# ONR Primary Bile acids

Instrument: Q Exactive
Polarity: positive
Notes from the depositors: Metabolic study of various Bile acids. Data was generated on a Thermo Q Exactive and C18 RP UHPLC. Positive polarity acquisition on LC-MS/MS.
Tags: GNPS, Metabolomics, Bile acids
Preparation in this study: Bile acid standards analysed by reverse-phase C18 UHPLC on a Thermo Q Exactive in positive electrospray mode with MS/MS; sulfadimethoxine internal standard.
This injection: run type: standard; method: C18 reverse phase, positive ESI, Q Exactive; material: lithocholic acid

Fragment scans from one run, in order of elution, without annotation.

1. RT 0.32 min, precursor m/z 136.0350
<91.054, 8>
<97.008, 9>
<99.003, 13>
<113.019, 36>
<122.019, 100>
<136.035, 31>

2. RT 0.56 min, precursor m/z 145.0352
<84.960, 11>
<97.008, 8>
<121.966, 10>
<122.019, 100>

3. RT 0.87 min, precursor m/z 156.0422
<72.937, 64>
<73.938, 3>
<74.097, 15>
<74.938, 3>
<90.948, 37>
<108.958, 11>
<113.964, 100>
<114.966, 10>
<115.964, 11>
<130.063, 9>
<131.974, 70>
<132.959, 9>
<132.977, 4>
<133.975, 3>
<140.951, 4>
<156.042, 89>

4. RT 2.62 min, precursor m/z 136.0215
<76.928, 3>
<91.054, 16>
<136.022, 100>

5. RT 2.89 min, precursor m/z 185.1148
<84.960, 66>
<102.970, 21>
<120.980, 4>
<143.997, 4>
<162.008, 16>
<185.115, 100>

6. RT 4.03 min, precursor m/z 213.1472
<58.024, 4>
<59.068, 5>
<84.960, 7>
<88.076, 12>
<129.048, 6>
<131.930, 8>
<141.001, 13>
<149.940, 49>
<153.961, 6>
<158.026, 10>
<183.062, 5>
<213.145, 100>

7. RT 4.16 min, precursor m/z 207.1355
<84.960, 100>
<102.970, 23>
<120.981, 24>
<125.986, 7>
<133.974, 5>
<143.996, 37>
<149.059, 5>
<162.008, 5>
<207.136, 17>

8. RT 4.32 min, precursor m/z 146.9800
<64.928, 18>
<97.008, 8>
<105.954, 6>
<122.019, 16>
<123.022, 6>
<123.964, 100>
<124.015, 89>
<142.025, 18>

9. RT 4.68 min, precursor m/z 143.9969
<56.965, 9>
<62.929, 8>
<70.013, 4>
<79.018, 49>
<84.960, 43>
<88.023, 44>
<97.008, 9>
<97.029, 3>
<102.970, 12>
<103.955, 4>
<120.024, 10>
<120.981, 11>
<121.966, 55>
<122.019, 100>

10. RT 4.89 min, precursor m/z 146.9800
<64.928, 16>
<97.008, 4>
<105.954, 8>
<122.019, 9>
<123.964, 100>
<124.015, 72>
<142.026, 11>

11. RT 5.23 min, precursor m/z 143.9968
<56.965, 10>
<62.929, 15>
<70.013, 4>
<79.018, 62>
<84.960, 56>
<88.023, 64>
<97.008, 10>
<97.028, 4>
<102.970, 19>
<103.956, 8>
<120.024, 9>
<120.981, 10>
<121.966, 100>
<122.019, 89>
<134.013, 3>

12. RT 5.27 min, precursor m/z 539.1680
<90.048, 6>
<223.858, 7>
<253.980, 8>
<265.084, 100>
<266.086, 8>
<316.342, 7>
<321.109, 38>
<322.117, 27>
<361.173, 8>
<539.169, 35>

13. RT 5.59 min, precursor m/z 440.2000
<80.948, 34>
<275.882, 20>
<348.838, 19>
<440.202, 100>

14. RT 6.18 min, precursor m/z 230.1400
<84.960, 14>
<94.941, 2>
<120.981, 3>
<124.087, 4>
<148.087, 15>
<183.892, 3>
<192.911, 13>
<206.930, 4>
<210.921, 6>
<230.140, 100>

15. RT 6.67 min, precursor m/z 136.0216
<70.942, 3>
<91.054, 3>
<107.049, 2>
<107.086, 2>
<109.076, 2>
<111.968, 2>
<136.022, 100>

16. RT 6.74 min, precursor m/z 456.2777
<80.948, 100>
<397.239, 6>
<415.253, 30>
<416.255, 4>
<432.226, 4>
<433.264, 86>
<434.266, 11>
<451.273, 69>
<452.277, 10>

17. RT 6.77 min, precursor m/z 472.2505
<112.951, 3>
<409.184, 4>
<411.200, 17>
<413.214, 37>
<430.228, 5>
<431.224, 100>
<432.230, 12>
<448.237, 4>
<449.236, 82>
<450.239, 13>
<467.247, 30>
<468.248, 4>

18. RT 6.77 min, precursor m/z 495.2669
<409.184, 11>
<411.199, 17>
<413.215, 29>
<415.196, 3>
<429.210, 12>
<430.223, 4>
<431.225, 78>
<432.228, 6>
<449.235, 100>
<450.236, 11>
<467.246, 37>
<472.251, 13>

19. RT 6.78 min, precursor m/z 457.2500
<80.948, 69>
<240.216, 5>
<250.220, 6>
<284.978, 5>
<308.279, 5>
<397.237, 6>
<405.198, 5>
<415.252, 29>
<416.256, 10>
<433.263, 100>
<434.266, 61>
<451.273, 80>
<452.277, 54>

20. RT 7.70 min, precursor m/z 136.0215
<51.001, 1>
<53.019, 2>
<70.942, 3>
<91.054, 4>
<92.124, 2>
<94.900, 4>
<107.049, 2>
<109.076, 4>
<111.968, 2>
<136.022, 100>

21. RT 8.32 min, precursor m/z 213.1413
<88.076, 5>
<90.903, 9>
<129.048, 5>
<130.933, 3>
<131.930, 29>
<145.043, 9>
<148.944, 14>
<149.940, 100>
<167.951, 11>
<172.957, 8>
<195.132, 6>
<213.142, 31>

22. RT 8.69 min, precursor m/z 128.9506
<55.935, 12>
<59.931, 12>
<69.908, 3>
<72.937, 5>
<77.001, 3>
<85.007, 23>
<86.007, 100>
<90.948, 4>
<94.012, 5>
<95.012, 21>
<98.014, 5>
<111.968, 35>
<112.967, 17>
<118.967, 7>
<128.951, 15>

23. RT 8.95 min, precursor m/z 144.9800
<62.929, 16>
<103.956, 10>
<121.966, 100>
<144.982, 3>

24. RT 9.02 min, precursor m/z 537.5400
<65.886, 5>
<281.294, 14>
<282.279, 100>
<299.305, 13>

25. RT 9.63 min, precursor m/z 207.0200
<115.964, 100>
<116.053, 4>
<116.972, 7>
<133.975, 51>
<156.991, 4>
<165.114, 4>
<165.991, 6>
<184.001, 13>

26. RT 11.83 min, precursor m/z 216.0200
<80.948, 100>
<90.977, 29>
<134.071, 4>
<147.038, 6>
<151.939, 4>
<157.026, 26>
<174.103, 4>
<175.098, 4>
<193.003, 34>
